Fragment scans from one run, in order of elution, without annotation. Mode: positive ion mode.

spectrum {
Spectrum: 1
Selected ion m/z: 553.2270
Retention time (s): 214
99.0502 | 30; 173.1129 | 30; 177.1200 | 100; 243.0873 | 29; 247.0747 | 55;
252.0790 | 41; 318.1512 | 68; 327.2108 | 28; 360.1883 | 29; 362.0914 | 62;
365.1488 | 42; 391.3201 | 36; 416.1196 | 37; 426.7217 | 34; 458.6992 | 45;
464.1426 | 30; 473.1052 | 55; 480.1127 | 38
}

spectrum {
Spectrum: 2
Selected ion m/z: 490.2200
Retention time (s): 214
133.0907 | 28; 175.1041 | 21; 189.0904 | 21; 205.0492 | 62; 282.1851 | 19;
288.0937 | 28; 298.1846 | 22; 300.1956 | 100; 326.1578 | 20; 328.1926 | 27;
429.0782 | 17; 446.1155 | 18; 446.2175 | 23; 448.9877 | 17; 462.2527 | 50;
463.2694 | 19; 472.1225 | 36; 473.1198 | 19
}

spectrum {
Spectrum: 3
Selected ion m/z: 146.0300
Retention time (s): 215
77.0412 | 15; 91.0550 | 20; 101.0405 | 19; 102.0327 | 4; 102.0423 | 4;
103.0493 | 4; 103.0548 | 6; 104.0611 | 5; 105.0774 | 7; 118.0642 | 8;
118.0693 | 7; 119.0453 | 5; 128.0492 | 100; 128.0614 | 15; 129.0438 | 4;
129.0702 | 5; 130.0674 | 7; 131.0831 | 24
}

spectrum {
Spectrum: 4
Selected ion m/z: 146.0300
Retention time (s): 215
77.0423 | 22; 91.0547 | 19; 101.0390 | 16; 103.0503 | 4; 113.1087 | 5;
116.0617 | 4; 117.0561 | 8; 117.0621 | 8; 118.0651 | 5; 128.0491 | 100;
129.0446 | 4; 129.0532 | 10; 130.0360 | 7; 130.0626 | 6; 131.0738 | 4
}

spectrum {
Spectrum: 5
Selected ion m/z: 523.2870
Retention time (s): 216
89.0663 | 29; 100.1126 | 39; 121.0936 | 31; 125.9332 | 27; 201.1385 | 32;
240.0938 | 29; 290.1096 | 70; 317.0831 | 34; 323.1382 | 29; 335.1050 | 30;
350.2083 | 52; 351.2188 | 54; 405.1792 | 28; 436.6842 | 100; 444.2171 | 78;
461.3122 | 41; 505.2970 | 41; 513.2793 | 44
}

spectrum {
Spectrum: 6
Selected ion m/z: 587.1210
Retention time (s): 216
213.1236 | 7; 226.1514 | 5; 231.1096 | 6; 234.0719 | 6; 273.0583 | 6;
302.1744 | 14; 308.1426 | 6; 310.1906 | 18; 338.2217 | 5; 415.1974 | 6;
467.0919 | 14; 497.0977 | 8; 497.1116 | 10; 527.1165 | 5; 530.1743 | 6;
551.1179 | 14; 569.1302 | 100; 570.1241 | 13
}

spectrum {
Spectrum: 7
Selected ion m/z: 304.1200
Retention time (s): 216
70.0716 | 7; 107.0867 | 8; 123.1234 | 12; 127.0704 | 8; 129.0446 | 7;
131.0937 | 8; 134.0459 | 7; 149.0604 | 8; 161.0447 | 10; 161.0699 | 9;
161.0789 | 8; 161.1265 | 12; 167.0844 | 11; 170.0314 | 8; 197.0947 | 12;
215.1286 | 100; 222.1096 | 18; 223.0748 | 11
}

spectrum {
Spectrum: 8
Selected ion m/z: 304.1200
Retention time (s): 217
70.0637 | 13; 97.1102 | 15; 123.1176 | 15; 155.1295 | 8; 167.1169 | 11;
175.0384 | 24; 175.0814 | 10; 178.0677 | 15; 194.1015 | 9; 197.0960 | 11;
204.1094 | 8; 205.1014 | 9; 215.1316 | 100; 224.0871 | 10; 286.1915 | 13;
287.1534 | 8; 287.1717 | 9; 288.0255 | 9
}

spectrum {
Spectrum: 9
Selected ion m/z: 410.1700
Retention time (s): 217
114.0964 | 44; 121.0707 | 46; 127.0397 | 94; 148.0931 | 51; 187.1495 | 54;
193.1424 | 54; 207.0544 | 51; 237.1099 | 51; 276.0692 | 56; 277.1058 | 67;
284.0956 | 100; 301.6945 | 62; 318.1705 | 49; 350.1446 | 56; 357.2881 | 46;
370.1973 | 56; 392.2097 | 67; 393.2253 | 90
}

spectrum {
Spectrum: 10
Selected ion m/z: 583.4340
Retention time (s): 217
131.1341 | 13; 153.0971 | 13; 205.0901 | 14; 237.0710 | 12; 291.1485 | 12;
340.2781 | 15; 341.1513 | 25; 341.2898 | 26; 384.1217 | 14; 404.1887 | 12;
406.7346 | 15; 435.2427 | 13; 470.3579 | 16; 470.3827 | 17; 484.3495 | 100;
485.3560 | 73; 496.6647 | 18; 566.4249 | 21
}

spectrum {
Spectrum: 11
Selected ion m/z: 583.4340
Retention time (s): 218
114.0980 | 45; 147.1201 | 32; 227.1690 | 48; 252.1368 | 37; 268.0609 | 38;
340.2608 | 29; 372.1948 | 29; 382.1262 | 27; 392.0647 | 32; 414.9843 | 31;
467.3100 | 28; 467.3383 | 33; 468.3166 | 29; 484.3391 | 48; 484.3566 | 100;
566.1536 | 32; 566.2576 | 31; 566.4467 | 28
}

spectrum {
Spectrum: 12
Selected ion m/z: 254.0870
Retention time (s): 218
95.0574 | 4; 110.0975 | 2; 119.0602 | 2; 120.0820 | 3; 124.0415 | 2;
152.0644 | 3; 165.0228 | 3; 191.0807 | 3; 193.0896 | 16; 194.1194 | 2;
195.1002 | 6; 211.0990 | 4; 218.0987 | 3; 221.0844 | 7; 227.1385 | 2;
236.1091 | 100; 237.1018 | 12; 239.0962 | 3
}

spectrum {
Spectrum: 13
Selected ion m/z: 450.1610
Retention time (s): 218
86.0983 | 9; 86.1041 | 6; 97.1044 | 4; 104.1044 | 16; 104.1113 | 31;
109.1044 | 7; 146.9389 | 4; 146.9800 | 7; 146.9874 | 8; 234.1438 | 4;
245.1394 | 4; 267.1172 | 13; 267.1332 | 6; 268.1281 | 4; 345.1624 | 8;
388.1363 | 5; 391.1151 | 100; 392.1142 | 10
}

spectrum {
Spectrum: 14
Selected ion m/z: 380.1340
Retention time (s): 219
115.0553 | 38; 153.0919 | 46; 163.0827 | 75; 167.0837 | 36; 175.0731 | 45;
203.0401 | 54; 205.1254 | 46; 223.0303 | 39; 234.1191 | 43; 267.1651 | 100;
268.1298 | 100; 290.1620 | 49; 297.1326 | 50; 302.1868 | 69; 314.1753 | 75;
323.0983 | 43; 335.1332 | 40; 363.1851 | 39
}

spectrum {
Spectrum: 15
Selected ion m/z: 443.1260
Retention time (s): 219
72.0859 | 13; 100.1143 | 15; 115.0893 | 16; 173.0619 | 17; 177.0941 | 13;
204.1138 | 13; 208.0993 | 16; 210.1143 | 13; 211.1415 | 14; 217.0644 | 22;
271.0990 | 22; 301.1660 | 16; 320.1495 | 19; 385.1440 | 100; 407.2634 | 14;
408.2618 | 15; 425.1167 | 13; 425.2869 | 27
}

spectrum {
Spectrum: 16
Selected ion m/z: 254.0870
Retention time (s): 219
81.0755 | 4; 91.0514 | 2; 135.0782 | 3; 152.8626 | 3; 155.0860 | 4;
181.0064 | 3; 181.0821 | 3; 182.0934 | 4; 193.0900 | 29; 194.1017 | 3;
208.1073 | 3; 210.0953 | 5; 210.1483 | 3; 211.1316 | 3; 221.0812 | 7;
236.1085 | 100; 237.1082 | 13; 237.1204 | 5
}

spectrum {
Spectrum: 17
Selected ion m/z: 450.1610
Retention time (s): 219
86.1036 | 4; 104.1072 | 27; 109.0333 | 5; 167.0396 | 6; 228.0990 | 6;
239.0566 | 4; 267.1172 | 14; 268.1366 | 8; 268.1962 | 4; 280.1156 | 7;
286.1936 | 5; 306.1852 | 12; 338.1114 | 5; 352.1949 | 5; 391.1127 | 100;
394.2460 | 6; 431.3534 | 4; 433.1586 | 10
}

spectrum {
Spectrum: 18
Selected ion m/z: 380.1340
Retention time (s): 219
114.0938 | 50; 119.0869 | 58; 165.0940 | 74; 194.0593 | 59; 198.0860 | 53;
224.1519 | 61; 267.1632 | 63; 277.1086 | 55; 291.1745 | 63; 294.2217 | 61;
310.1686 | 58; 323.0469 | 51; 336.2309 | 88; 345.0564 | 53; 350.1586 | 100;
363.1382 | 62; 363.1976 | 92; 363.2649 | 66
}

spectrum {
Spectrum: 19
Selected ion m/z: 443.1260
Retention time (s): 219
114.0941 | 44; 212.0772 | 26; 232.0312 | 51; 235.1509 | 45; 252.1265 | 46;
265.1499 | 24; 269.0807 | 42; 273.1562 | 30; 282.1947 | 34; 313.0793 | 29;
369.2979 | 26; 372.2414 | 42; 385.1432 | 100; 386.1707 | 29; 391.2458 | 37;
407.2495 | 84; 407.2619 | 40; 426.2633 | 29
}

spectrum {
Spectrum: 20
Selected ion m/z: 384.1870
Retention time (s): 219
84.0535 | 28; 103.0387 | 33; 133.9923 | 27; 151.0467 | 29; 210.0684 | 23;
231.0938 | 31; 234.1311 | 25; 241.1889 | 27; 268.1413 | 30; 305.1117 | 33;
320.2103 | 32; 323.2277 | 36; 344.1147 | 25; 354.1940 | 37; 354.2116 | 100;
354.2328 | 24; 366.2217 | 50; 384.1926 | 60
}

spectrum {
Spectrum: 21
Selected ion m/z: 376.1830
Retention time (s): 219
99.0533 | 4; 201.0649 | 8; 215.1279 | 5; 253.0948 | 5; 284.1948 | 8;
284.2079 | 11; 285.1816 | 6; 285.2040 | 16; 287.1032 | 5; 295.1700 | 4;
312.1994 | 12; 312.2188 | 5; 313.2151 | 8; 330.2072 | 100; 331.2141 | 6;
331.2283 | 9; 358.1989 | 20; 376.1875 | 9
}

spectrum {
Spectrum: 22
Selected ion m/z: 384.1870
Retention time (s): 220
86.0635 | 21; 89.0588 | 36; 131.0470 | 26; 165.0999 | 31; 178.0529 | 27;
189.0627 | 21; 208.0753 | 22; 241.1934 | 27; 251.0900 | 60; 275.1631 | 49;
280.1052 | 31; 284.0926 | 21; 284.1275 | 23; 285.1206 | 22; 308.1078 | 36;
316.1611 | 43; 344.1998 | 33; 354.2065 | 100
}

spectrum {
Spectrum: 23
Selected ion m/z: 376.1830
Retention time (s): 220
112.0393 | 12; 179.1220 | 11; 205.0851 | 24; 221.8964 | 11; 257.0965 | 21;
261.1516 | 19; 284.2069 | 36; 285.0946 | 13; 286.1073 | 16; 287.0905 | 13;
294.0694 | 11; 312.1994 | 33; 330.2057 | 100; 330.2168 | 35; 331.2070 | 11;
341.1530 | 11; 358.1648 | 16; 358.2044 | 16
}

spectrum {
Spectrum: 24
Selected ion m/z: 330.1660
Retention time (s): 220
112.0968 | 28; 138.0292 | 40; 157.0823 | 41; 183.1109 | 28; 201.0264 | 28;
215.0910 | 31; 225.0913 | 50; 227.0852 | 100; 227.0973 | 37; 228.1424 | 49;
239.0789 | 39; 258.1632 | 39; 265.1920 | 37; 285.0830 | 28; 285.1954 | 48;
294.1469 | 29; 312.1999 | 47; 330.1676 | 46
}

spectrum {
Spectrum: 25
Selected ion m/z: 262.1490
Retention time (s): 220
83.0876 | 7; 106.0642 | 4; 118.0653 | 4; 120.0889 | 5; 121.0888 | 5;
130.0665 | 5; 159.0644 | 4; 162.0899 | 13; 162.1004 | 8; 169.1268 | 5;
171.0843 | 5; 180.1012 | 100; 180.1105 | 27; 181.0999 | 8; 186.0918 | 6;
205.0838 | 5; 217.1351 | 5; 245.1660 | 4
}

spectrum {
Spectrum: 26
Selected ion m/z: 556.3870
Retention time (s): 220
150.0616 | 18; 186.1703 | 18; 196.1221 | 28; 227.1839 | 22; 277.1722 | 17;
330.2482 | 24; 339.2331 | 16; 344.1501 | 17; 355.1520 | 16; 372.0145 | 21;
456.3900 | 100; 456.4136 | 39; 457.3894 | 27; 467.3339 | 21; 472.1196 | 16;
520.4026 | 29; 538.4177 | 20; 540.1270 | 21
}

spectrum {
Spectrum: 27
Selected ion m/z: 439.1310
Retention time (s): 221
140.0840 | 53; 151.0438 | 33; 205.0960 | 100; 222.1296 | 42; 247.1232 | 33;
281.1613 | 70; 295.2074 | 52; 299.1665 | 95; 310.0704 | 34; 310.1625 | 30;
310.2050 | 31; 322.2472 | 65; 323.0941 | 40; 340.2571 | 78; 345.1884 | 58;
393.2037 | 51; 421.2466 | 41; 422.1920 | 39
}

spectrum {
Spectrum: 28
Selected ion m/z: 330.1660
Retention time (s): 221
107.0894 | 28; 156.0869 | 28; 162.0784 | 36; 173.1365 | 26; 209.0828 | 30;
215.0503 | 86; 215.0589 | 36; 216.0746 | 27; 221.0542 | 33; 227.0935 | 64;
239.0790 | 37; 243.1459 | 34; 270.1877 | 39; 277.0811 | 29; 284.1953 | 29;
284.2095 | 49; 312.1885 | 100; 312.2043 | 51
}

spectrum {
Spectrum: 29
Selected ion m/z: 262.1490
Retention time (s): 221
91.0622 | 16; 92.0462 | 9; 92.0515 | 14; 97.0292 | 9; 120.0839 | 9;
129.0373 | 7; 131.0693 | 14; 134.0953 | 13; 134.1058 | 17; 159.0642 | 6;
162.0925 | 47; 170.1027 | 11; 175.0555 | 6; 180.0315 | 6; 180.0982 | 54;
180.1065 | 100; 180.1168 | 21; 184.0693 | 17
}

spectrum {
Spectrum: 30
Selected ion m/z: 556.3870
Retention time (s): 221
209.1198 | 12; 212.1543 | 12; 213.0802 | 14; 229.0252 | 15; 237.1008 | 22;
276.1675 | 17; 299.1435 | 14; 301.0073 | 29; 354.0784 | 23; 361.0629 | 12;
396.0631 | 12; 456.3900 | 100; 457.3949 | 18; 514.1962 | 12; 516.1728 | 20;
520.3183 | 15; 538.3981 | 30; 539.3478 | 19
}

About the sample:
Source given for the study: cover crops
Study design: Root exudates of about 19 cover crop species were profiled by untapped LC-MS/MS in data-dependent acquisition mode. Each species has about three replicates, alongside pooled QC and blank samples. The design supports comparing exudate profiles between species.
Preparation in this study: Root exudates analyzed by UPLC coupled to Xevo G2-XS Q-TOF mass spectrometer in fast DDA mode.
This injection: material: root exudate
Dataset: CoverCrop RootExudates LCMS/MS DDA
Tags: cover crops
MassIVE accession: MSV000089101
